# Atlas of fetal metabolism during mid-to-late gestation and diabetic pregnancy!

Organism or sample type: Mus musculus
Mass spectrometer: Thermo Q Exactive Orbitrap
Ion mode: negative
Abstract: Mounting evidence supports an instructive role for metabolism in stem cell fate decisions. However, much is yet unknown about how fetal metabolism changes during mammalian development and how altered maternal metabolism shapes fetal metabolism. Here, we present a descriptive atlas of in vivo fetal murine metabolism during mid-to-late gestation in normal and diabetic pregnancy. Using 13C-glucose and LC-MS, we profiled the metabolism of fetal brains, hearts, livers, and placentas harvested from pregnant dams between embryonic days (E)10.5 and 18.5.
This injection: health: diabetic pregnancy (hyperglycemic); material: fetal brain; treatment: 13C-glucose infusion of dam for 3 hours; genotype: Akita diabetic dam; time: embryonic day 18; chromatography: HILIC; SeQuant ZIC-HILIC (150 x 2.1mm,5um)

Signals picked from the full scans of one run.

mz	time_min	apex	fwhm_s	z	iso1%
317.098	9.62	1.1e5	17	-	-
415.075	9.62	5.5e4	13	-	-
663.023	9.62	4.6e4	23	-	-
384.032	9.62	4.2e4	20	-	-
123.901	9.62	1.3e4	118	-	-
467.043	9.68	1.4e5	39	1	21
182.954	9.68	1.1e5	92	-	-
416.965	9.68	1.0e5	17	-	-
182.897	9.68	8.4e4	39	-	-
339.035	9.68	8.2e4	36	-	-
766.016	9.68	6.3e4	17	-	-
622.079	9.68	5.2e4	13	-	-
336.999	9.68	4.9e4	20	-	-
393.007	9.68	4.8e4	17	-	-
134.986	9.68	3.9e4	60	-	-
349.053	9.68	3.8e4	33	-	-
184.951	9.68	3.6e4	49	-	-
258.911	9.68	2.8e4	13	-	-
254.990	9.68	2.6e4	13	-	-
500.081	9.73	1.6e5	16	1	44
545.101	9.73	1.3e5	16	-	-
378.980	9.73	8.0e4	20	-	-
742.066	9.73	5.8e4	20	-	-
160.961	9.73	5.5e4	23	-	-
296.007	9.73	5.3e4	49	-	-
281.003	9.73	4.6e4	29	-	-
282.028	9.73	4.4e4	23	-	-
230.996	9.73	3.7e4	23	-	-
373.099	9.73	3.5e4	16	-	-
220.982	9.73	3.1e4	20	-	-
262.962	9.73	3.0e4	36	-	-
260.124	9.73	2.6e4	16	-	-
400.040	9.73	2.2e4	17	-	-
200.003	9.73	2.1e4	59	-	-
119.033	9.73	1.8e4	225	-	-
748.054	9.73	1.4e4	13	-	-
566.122	9.79	1.3e5	16	1	53
569.131	9.79	1.2e5	16	-	-
303.219	9.79	6.2e4	10	-	-
303.097	9.79	5.7e4	29	-	-
205.034	9.79	5.5e4	20	-	-
401.086	9.79	4.6e4	20	-	-
666.139	9.79	2.9e4	13	-	-
302.064	9.79	2.7e4	39	-	-
401.081	9.79	2.4e4	20	-	-
249.149	9.79	2.4e4	72	-	-
460.178	9.79	1.9e4	20	-	-
250.144	9.79	1.8e4	56	-	-
100.039	9.79	1.5e4	39	-	-
160.024	9.79	1.4e4	70	-	-
130.041	9.79	1.4e4	23	-	-
443.015	9.85	2.0e5	23	1	17
182.937	9.85	1.4e5	58	-	-
492.085	9.85	1.3e5	17	-	-
545.148	9.85	1.2e5	17	-	-
513.120	9.85	9.1e4	23	-	-
705.149	9.85	7.5e4	17	-	-
130.533	9.85	7.0e4	17	-	-
200.055	9.85	6.4e4	17	-	-
475.085	9.85	6.0e4	20	-	-
121.518	9.85	6.0e4	17	-	-
406.182	9.85	5.6e4	20	-	-
129.042	9.85	5.1e4	17	-	-
108.036	9.85	5.1e4	17	-	-
75.771	9.85	4.9e4	20	-	-
244.045	9.85	4.6e4	17	-	-
585.093	9.85	4.5e4	17	-	-
810.077	9.85	3.9e4	16	-	-
274.140	9.85	3.2e4	20	-	-
155.044	9.85	3.0e4	20	-	-
514.169	9.85	2.8e4	16	-	-
683.069	9.85	2.5e4	17	-	-
226.035	9.85	2.4e4	13	-	-
540.992	9.85	2.1e4	13	-	-
156.029	9.85	2.0e4	26	-	-
230.985	9.85	1.9e4	260	-	-
423.041	9.90	1.9e5	20	1	13
495.109	9.90	1.6e5	23	1	21
303.065	9.90	1.5e5	20	-	-
629.155	9.90	9.9e4	13	-	-
479.036	9.90	6.8e4	23	-	-
347.046	9.90	6.6e4	20	-	-
303.145	9.90	5.8e4	26	-	-
444.101	9.90	5.4e4	20	-	-
727.132	9.90	5.3e4	13	-	-
459.064	9.90	5.1e4	13	-	-
341.029	9.90	4.7e4	16	-	-
521.019	9.90	4.6e4	23	-	-
303.154	9.90	3.8e4	20	-	-
341.038	9.90	3.6e4	23	-	-
118.997	9.90	3.1e4	60	-	-
408.089	9.90	2.5e4	23	-	-
243.062	9.90	2.3e4	46	-	-
381.060	9.90	2.3e4	23	-	-
615.257	9.90	2.2e4	16	-	-
443.096	9.90	2.1e4	17	-	-
149.008	9.90	2.0e4	36	-	-
254.248	9.90	1.8e4	70	-	-
126.029	9.90	1.4e4	397	-	-
402.010	9.96	2.3e5	23	-	-
182.956	9.96	1.0e5	39	-	-
187.994	9.96	5.7e4	39	-	-
643.115	9.96	2.2e4	16	-	-
393.078	9.96	2.0e4	26	-	-
144.029	9.96	1.9e4	20	-	-
132.966	9.96	1.6e4	205	-	-
288.083	10.01	1.0e5	26	-	-
201.135	10.01	9.4e4	19	-	-
593.157	10.01	6.2e4	16	-	-
387.044	10.01	5.5e4	16	-	-
263.041	10.01	4.0e4	36	-	-
196.928	10.01	2.5e4	43	-	-
182.927	10.01	2.4e4	39	-	-
182.988	10.06	1.2e5	70	-	-
168.980	10.06	8.3e4	20	-	-
303.020	10.06	4.4e4	20	-	-
338.065	10.06	2.8e4	19	-	-
380.014	10.06	2.6e4	23	-	-
195.007	10.06	2.1e4	16	-	-
172.024	10.06	1.4e4	26	-	-
134.924	10.06	1.4e4	126	-	-
356.897	10.06	1.3e4	23	-	-
535.082	10.12	2.3e5	19	2	37
271.056	10.12	1.1e5	23	-	-
182.956	10.12	9.5e4	20	-	-
744.081	10.12	6.2e4	19	1	26
371.537	10.12	3.2e4	19	-	-
356.386	10.12	3.1e4	19	-	-
580.541	10.12	1.6e4	13	-	-
163.024	10.12	1.4e4	37	-	-
364.984	10.12	1.2e4	23	-	-
667.063	10.17	7.1e4	17	1	55
318.093	10.17	6.8e4	17	-	-
175.997	10.17	5.4e4	17	-	-
611.091	10.17	4.7e4	13	-	-
829.076	10.17	2.9e4	26	-	-
140.070	10.17	2.3e4	56	-	-
307.150	10.17	2.0e4	36	-	-
807.095	10.17	2.0e4	20	-	-
853.208	10.17	1.7e4	13	-	-
78.792	10.17	1.5e4	13	-	-
304.060	10.17	1.4e4	13	-	-
588.073	10.23	2.1e5	16	1	20
731.101	10.23	1.7e5	23	1	28
259.012	10.23	1.6e5	30	-	-
655.108	10.23	1.0e5	20	1	23
298.023	10.23	8.6e4	23	-	-
306.066	10.23	8.4e4	20	2	35
649.094	10.23	6.3e4	23	1	45
753.082	10.23	4.7e4	23	1	25
293.533	10.23	3.5e4	16	-	-
682.111	10.23	3.2e4	16	-	-
822.231	10.23	3.0e4	16	-	-
329.027	10.23	2.6e4	17	-	-
569.550	10.23	2.5e4	17	-	-
70.348	10.23	2.4e4	16	-	-
121.039	10.23	2.2e4	201	-	-
630.116	10.23	2.2e4	13	-	-
105.018	10.23	2.1e4	36	-	-
641.107	10.23	1.9e4	13	-	-
769.050	10.23	1.7e4	20	-	-
152.787	10.23	1.7e4	13	-	-
623.125	10.23	1.6e4	13	-	-
690.096	10.23	1.5e4	13	-	-
131.070	10.23	1.5e4	407	-	-
652.098	10.23	1.3e4	16	-	-
254.981	10.28	1.1e5	23	-	-
183.028	10.28	8.6e4	30	-	-
182.899	10.28	7.8e4	17	-	-
275.088	10.28	5.0e4	16	-	-
610.111	10.28	4.9e4	20	-	-
200.985	10.28	3.5e4	26	-	-
747.069	10.28	3.2e4	23	-	-
554.121	10.28	2.7e4	13	-	-
671.076	10.28	2.6e4	16	-	-
184.060	10.28	2.1e4	69	-	-
677.090	10.28	1.9e4	20	-	-
274.056	10.28	1.6e4	27	-	-
720.108	10.28	1.4e4	13	-	-
265.032	10.28	1.4e4	23	-	-
775.062	10.28	1.3e4	16	-	-
223.009	10.28	1.2e4	20	-	-
166.974	10.34	2.2e5	17	1	9
204.998	10.34	1.8e5	30	1	6
262.953	10.34	1.0e5	13	-	-
351.056	10.34	8.9e4	20	-	-
313.003	10.34	7.0e4	40	-	-
244.952	10.34	6.5e4	13	-	-
288.949	10.34	5.8e4	20	-	-
210.971	10.34	5.6e4	17	-	-
304.078	10.34	4.9e4	13	-	-
228.050	10.34	4.7e4	13	-	-
186.964	10.34	4.3e4	23	-	-
169.984	10.34	3.6e4	17	-	-
184.953	10.34	2.8e4	20	-	-
228.920	10.34	2.3e4	17	-	-
226.941	10.34	1.8e4	30	-	-
116.981	10.34	1.8e4	27	-	-
362.031	10.34	1.5e4	13	-	-
330.901	10.34	1.3e4	23	-	-
